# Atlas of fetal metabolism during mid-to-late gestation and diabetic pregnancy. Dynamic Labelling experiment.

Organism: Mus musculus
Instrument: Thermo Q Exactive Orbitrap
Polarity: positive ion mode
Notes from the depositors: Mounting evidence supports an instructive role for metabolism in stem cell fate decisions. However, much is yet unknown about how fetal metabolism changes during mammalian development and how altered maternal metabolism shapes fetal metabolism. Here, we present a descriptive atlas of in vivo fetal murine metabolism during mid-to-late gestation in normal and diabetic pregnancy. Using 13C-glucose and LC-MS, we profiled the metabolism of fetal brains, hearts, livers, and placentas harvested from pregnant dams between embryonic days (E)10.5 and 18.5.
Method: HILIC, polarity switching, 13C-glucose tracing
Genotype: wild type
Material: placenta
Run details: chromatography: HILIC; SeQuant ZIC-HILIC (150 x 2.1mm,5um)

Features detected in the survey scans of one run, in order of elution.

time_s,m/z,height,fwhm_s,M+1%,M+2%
1640,130.1639,6.1e3,27,-,-
1640,680.4780,2.7e3,40,-,-
1640,223.1687,2.5e3,94,-,-
1640,217.1582,2.4e3,50,-,-
1644,104.0709,1.0e5,181,-,-
1644,136.0214,4.1e4,54,-,-
1644,245.1489,3.5e3,34,-,-
1644,388.2102,3.5e3,100,-,-
1644,229.1067,2.8e3,34,-,-
1650,232.1174,3.0e3,90,-,-
1650,395.9184,2.1e3,24,-,-
1654,100.0760,4.3e4,27,-,-
1654,228.0060,2.6e3,50,-,-
1654,388.2532,2.2e3,27,-,-
1654,434.3335,2.1e3,23,-,-
1657,278.2014,3.5e3,37,-,-
1657,100.0873,2.3e3,40,-,-
1657,112.0174,2.0e3,30,-,-
1661,227.2474,3.6e3,17,-,-
1664,90.0917,6.0e4,30,-,-
1664,144.9819,4.5e4,30,-,-
